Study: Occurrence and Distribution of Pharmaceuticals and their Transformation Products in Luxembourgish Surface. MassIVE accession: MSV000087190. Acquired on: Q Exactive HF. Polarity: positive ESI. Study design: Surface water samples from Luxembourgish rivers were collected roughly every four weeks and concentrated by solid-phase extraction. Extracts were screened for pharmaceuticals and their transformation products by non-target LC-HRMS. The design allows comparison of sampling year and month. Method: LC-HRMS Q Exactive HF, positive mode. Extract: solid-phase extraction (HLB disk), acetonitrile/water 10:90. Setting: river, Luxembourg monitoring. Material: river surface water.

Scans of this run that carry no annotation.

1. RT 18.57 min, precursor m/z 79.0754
61.0108	34
62.0186	9
62.9901	4
63.9979	100

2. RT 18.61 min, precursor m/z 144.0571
116.0575	3
116.0621	8
128.0622	11
129.0655	100
142.0734	6
144.0571	87

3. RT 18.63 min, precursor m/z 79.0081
61.0108	34
62.0187	9
62.9901	4
63.9979	100

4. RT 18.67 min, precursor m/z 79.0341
61.0108	34
62.0186	8
62.9901	4
63.9979	100

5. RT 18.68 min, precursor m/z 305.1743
69.0336	39
105.0700	18
143.0857	31
157.1014	50
185.1328	44
199.1119	14
213.1276	100
241.1224	52
287.2008	7
305.1733	59

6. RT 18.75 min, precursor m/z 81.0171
63.0066	22
64.0145	5
64.9859	2
65.9937	60
79.0543	2
81.0172	100

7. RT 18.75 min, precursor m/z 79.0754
61.0108	35
62.0186	8
62.9901	4
63.9979	100

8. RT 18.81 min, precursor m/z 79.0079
61.0108	34
62.0187	8
62.9901	4
63.9979	100

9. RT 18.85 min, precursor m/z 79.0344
61.0108	35
62.0187	8
62.9901	3
63.9979	100

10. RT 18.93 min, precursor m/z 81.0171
63.0067	21
64.0145	5
64.9859	2
65.9937	59
79.0543	2
81.0172	100

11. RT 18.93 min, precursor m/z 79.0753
61.0108	35
62.0187	8
62.9901	4
63.9979	100

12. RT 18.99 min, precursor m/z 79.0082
61.0108	35
62.0186	8
62.9901	4
63.9979	100

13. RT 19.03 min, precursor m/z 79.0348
61.0108	35
62.0186	8
62.9901	4
63.9979	100

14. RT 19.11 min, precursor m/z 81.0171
63.0066	22
64.0144	5
64.9859	2
65.9937	60
79.0543	2
81.0171	100

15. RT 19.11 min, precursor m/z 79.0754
61.0108	34
62.0186	8
62.9901	4
63.9979	100

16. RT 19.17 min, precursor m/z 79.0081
61.0108	34
62.0186	8
62.9901	4
63.9978	100

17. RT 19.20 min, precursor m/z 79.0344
61.0108	35
62.0186	8
62.9901	4
63.9979	100

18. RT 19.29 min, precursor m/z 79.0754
61.0108	34
62.0186	9
62.9901	4
63.9979	100

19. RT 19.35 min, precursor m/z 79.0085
61.0109	34
62.0187	8
62.9901	4
63.9979	100

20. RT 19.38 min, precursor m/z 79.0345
61.0109	35
62.0187	8
62.9901	4
63.9979	100

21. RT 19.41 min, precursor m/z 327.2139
62.9819	2
95.0856	2
109.1014	1
147.1169	1
281.1904	2
295.1670	60
309.1850	5
309.2208	2
313.1790	5
327.2143	100

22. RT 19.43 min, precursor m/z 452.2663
57.0701	5
100.1123	5
380.2457	20
380.7461	7
416.2570	100
416.7585	33
434.2373	5
434.2712	6
436.2717	9
452.2688	68

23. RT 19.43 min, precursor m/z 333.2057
81.0702	7
95.0857	11
109.1013	9
143.0858	38
157.1015	15
171.0806	13
171.1172	8
213.1640	11
241.1588	27
333.2043	100

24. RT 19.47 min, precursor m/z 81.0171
63.0066	21
64.0144	5
64.9859	2
65.9937	60
79.0543	2
81.0172	100

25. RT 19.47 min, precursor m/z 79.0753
61.0108	34
62.0186	8
62.9901	3
63.9979	100

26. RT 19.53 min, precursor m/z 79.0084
61.0108	35
62.0186	8
62.9901	4
63.9979	100

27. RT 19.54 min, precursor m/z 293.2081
81.0700	11
95.0858	13
109.1014	13
121.1016	9
123.1169	8
149.1328	9
243.2108	8
261.1833	10
275.1997	14
293.2095	100

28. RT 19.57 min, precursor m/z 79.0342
61.0108	34
62.0187	8
62.9901	4
63.9979	100

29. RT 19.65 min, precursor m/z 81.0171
63.0066	21
64.0145	5
64.9859	2
65.9937	60
79.0543	2
81.0172	100

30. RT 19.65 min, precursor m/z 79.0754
61.0108	34
62.0187	9
62.9901	4
63.9979	100

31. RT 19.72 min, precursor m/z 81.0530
63.0066	36
64.0145	8
64.9859	4
65.9937	100
79.0543	3
81.0529	53

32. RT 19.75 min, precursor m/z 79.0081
61.0108	34
62.0187	9
62.9901	4
63.9979	100

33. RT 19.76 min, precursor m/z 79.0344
61.0108	35
62.0187	8
62.9901	4
63.9979	100

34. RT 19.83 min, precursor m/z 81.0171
63.0066	21
64.0145	5
64.9859	2
65.9937	59
79.0543	1
81.0172	100

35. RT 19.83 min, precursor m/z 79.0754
61.0108	35
62.0186	8
62.9901	4
63.9979	100

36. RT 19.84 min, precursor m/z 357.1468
81.0700	2
95.0857	3
109.1013	4
135.1170	3
325.1785	3
325.2149	4
339.1948	3
339.2331	4
339.2686	2
357.1476	100

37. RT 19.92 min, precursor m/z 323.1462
62.9819	3
81.0699	3
95.0856	4
109.1013	3
121.1014	3
135.1169	4
257.2262	5
291.1935	5
305.1910	4
323.1464	100

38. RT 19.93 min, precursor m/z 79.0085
61.0108	35
62.0186	8
62.9901	4
63.9979	100

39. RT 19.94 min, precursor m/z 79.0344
61.0108	35
62.0186	9
62.9901	3
63.9979	100

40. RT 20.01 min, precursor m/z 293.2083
69.0701	5
81.0700	8
95.0858	10
109.1014	10
121.1013	5
123.1171	11
135.1171	8
161.1330	6
261.1483	7
293.2094	100

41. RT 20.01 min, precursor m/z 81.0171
63.0066	21
64.0144	5
64.9859	2
65.9937	59
79.0543	2
81.0172	100

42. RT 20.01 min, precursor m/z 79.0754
61.0108	34
62.0186	9
62.9901	4
63.9979	100

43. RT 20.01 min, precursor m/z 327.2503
57.0701	1
62.9819	1
95.0857	1
109.1013	1
144.9342	1
161.1325	1
309.1847	1
309.2210	1
313.1805	1
327.2506	100

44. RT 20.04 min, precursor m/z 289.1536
62.9820	7
81.0701	4
95.0857	5
103.0214	4
109.1014	4
120.9663	100
205.0604	12
229.1949	7
243.2108	5
271.2059	6

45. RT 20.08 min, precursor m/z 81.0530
63.0067	36
64.0145	9
64.9859	4
65.9937	100
79.0544	3
81.0529	62

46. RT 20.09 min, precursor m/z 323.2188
62.9819	11
81.0700	11
95.0856	11
107.0857	7
277.1948	8
291.1390	8
291.1935	7
305.1898	11
309.1488	16
323.2195	100

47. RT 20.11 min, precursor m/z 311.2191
95.0857	5
109.1014	6
123.1169	4
124.9377	37
135.1168	4
142.9483	100
227.0422	47
283.2064	4
293.1897	4
311.2194	96

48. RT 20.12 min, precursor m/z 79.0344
61.0108	34
62.0187	9
62.9901	4
63.9979	100

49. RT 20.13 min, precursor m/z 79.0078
61.0108	35
62.0187	8
62.9901	3
63.9979	100

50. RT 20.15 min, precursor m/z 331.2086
62.9819	1
81.0700	1
105.0702	1
109.1015	1
121.1013	1
133.1014	1
137.1326	1
299.1993	1
313.2154	1
331.2094	100

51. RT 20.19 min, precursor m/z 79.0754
61.0108	34
62.0187	9
62.9901	4
63.9979	100

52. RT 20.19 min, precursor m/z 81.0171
63.0067	22
64.0145	5
64.9859	2
65.9937	61
79.0544	1
81.0172	100

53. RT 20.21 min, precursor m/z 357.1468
62.9819	1
81.0701	1
95.0857	1
159.1171	1
175.1480	1
321.2398	1
325.2153	1
325.2356	2
339.2324	1
357.1475	100

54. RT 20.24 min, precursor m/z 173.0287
111.0442	3
116.9664	4
130.9818	10
131.0858	3
144.9977	11
145.1016	3
155.0705	3
156.9977	5
159.0133	100
173.0290	29

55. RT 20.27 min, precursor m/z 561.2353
89.0600	1
127.0366	1
155.0681	1
171.0630	1
243.1205	1
357.1475	2
449.1103	1
525.3510	11
525.8527	2
561.2365	100

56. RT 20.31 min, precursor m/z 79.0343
61.0108	34
62.0187	8
62.9901	3
63.9979	100

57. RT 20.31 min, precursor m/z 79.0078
61.0108	34
62.0187	9
62.9901	4
63.9979	100

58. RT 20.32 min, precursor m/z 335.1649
62.9819	27
71.0856	13
89.0598	16
95.0858	21
109.1014	16
303.1395	14
303.1930	14
303.2302	15
317.2479	18
335.1642	100

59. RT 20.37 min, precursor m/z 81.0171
63.0067	21
64.0145	5
64.9859	2
65.9937	59
79.0544	1
81.0172	100

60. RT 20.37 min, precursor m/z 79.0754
61.0108	34
62.0187	8
62.9901	4
63.9979	100
